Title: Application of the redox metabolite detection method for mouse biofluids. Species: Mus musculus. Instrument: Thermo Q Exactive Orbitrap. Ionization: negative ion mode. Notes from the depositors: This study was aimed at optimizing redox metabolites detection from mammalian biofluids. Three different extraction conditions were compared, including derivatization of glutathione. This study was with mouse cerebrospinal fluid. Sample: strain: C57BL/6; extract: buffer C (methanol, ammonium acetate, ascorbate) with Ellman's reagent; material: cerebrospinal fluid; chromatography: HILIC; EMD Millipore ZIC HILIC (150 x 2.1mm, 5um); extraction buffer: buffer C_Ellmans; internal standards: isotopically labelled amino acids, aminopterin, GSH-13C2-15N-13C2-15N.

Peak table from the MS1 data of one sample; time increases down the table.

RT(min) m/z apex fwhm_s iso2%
10.25 338.957 4.6e4 4 -
10.25 327.034 4.6e4 7 -
10.28 163.025 4.7e5 17 -
10.28 75.009 3.4e5 24 -
10.28 425.003 2.4e5 21 -
10.28 407.028 2.2e5 14 -
10.28 251.017 1.5e5 33 -
10.28 294.994 1.4e5 33 -
10.28 425.038 1.4e5 11 -
10.28 304.989 1.1e5 37 -
10.28 487.021 7.3e4 23 -
10.28 365.011 7.2e4 33 -
10.28 283.007 4.4e4 25 -
10.28 393.004 4.0e4 11 -
10.32 168.013 5.9e4 59 -
10.32 145.051 5.8e4 11 -
10.32 155.108 5.7e4 11 -
10.32 152.035 4.8e4 112 -
10.32 250.145 4.6e4 62 -
10.35 89.024 6.1e5 28 -
10.35 100.040 1.8e5 81 -
10.35 321.985 1.3e5 3 -
10.35 229.987 9.0e4 4 -
10.35 131.035 6.7e4 11 -
10.35 179.056 6.0e4 11 -
10.35 122.025 5.6e4 44 -
10.35 426.999 5.3e4 8 -
10.35 141.092 4.8e4 22 -
10.35 134.047 4.4e4 11 -
10.35 228.205 4.2e4 10 -
10.35 377.017 4.1e4 10 -
10.35 136.033 4.1e4 11 -
10.35 341.073 3.5e4 17 -
10.35 155.071 3.3e4 11 -
10.37 572.001 6.4e4 7 -
10.39 390.982 8.0e4 21 -
10.39 212.002 6.5e4 11 -
10.39 184.977 4.5e4 17 -
10.39 107.050 3.9e4 35 -
10.39 171.066 3.9e4 11 -
10.39 200.174 3.6e4 11 -
10.39 74.994 3.4e4 11 -
10.39 388.973 3.3e4 12 -
10.39 154.947 3.3e4 11 -
10.39 168.999 3.2e4 11 -
10.43 247.031 5.2e4 10 -
10.43 135.045 4.8e4 37 -
10.43 99.045 4.7e4 11 -
10.43 178.992 3.7e4 11 -
10.43 169.087 3.6e4 11 -
10.43 119.050 3.6e4 11 -
10.43 94.993 3.4e4 11 -
10.46 192.973 9.7e4 22 -
10.46 252.994 6.5e4 20 -
10.46 128.997 5.2e4 44 -
10.46 275.125 4.7e4 10 -
10.46 193.008 4.3e4 9 -
10.46 227.072 3.6e4 25 -
10.48 321.985 2.4e5 4 -
10.48 364.991 2.2e5 4 -
10.48 365.975 6.4e4 10 -
10.48 398.956 5.5e4 11 -
10.50 105.019 6.4e5 37 -
10.50 138.986 5.8e5 7 -
10.50 260.993 5.5e5 4 10
10.50 229.987 4.6e5 3 -
10.50 351.058 3.8e5 4 -
10.50 276.987 3.7e5 3 -
10.50 332.063 3.5e5 3 -
10.50 373.039 2.6e5 3 -
10.50 350.976 2.6e5 4 -
10.50 374.042 2.6e5 3 -
10.50 393.049 2.3e5 3 -
10.50 362.994 2.1e5 3 -
10.50 275.013 2.0e5 4 -
10.50 416.948 1.9e5 4 -
10.50 278.999 1.8e5 4 -
10.50 127.004 1.7e5 15 -
10.50 261.948 1.5e5 4 -
10.50 277.996 1.4e5 3 -
10.50 361.022 1.3e5 3 -
10.50 197.007 1.3e5 9 -
10.50 303.974 1.2e5 4 -
10.50 275.980 1.2e5 3 -
10.50 410.960 1.2e5 4 -
10.50 279.233 1.1e5 9 -
10.50 103.004 1.1e5 40 -
10.50 273.976 1.0e5 3 -
10.50 297.883 9.9e4 6 -
10.50 539.025 9.6e4 6 -
10.50 184.961 9.5e4 9 -
10.50 261.980 9.4e4 6 -
10.50 592.981 9.2e4 3 -
10.50 288.918 9.2e4 8 -
10.50 349.042 8.8e4 4 -
10.50 177.004 8.3e4 15 -
10.50 302.052 8.3e4 6 -
10.50 116.035 7.5e4 44 -
10.50 295.885 6.9e4 13 -
10.50 381.970 6.7e4 4 -
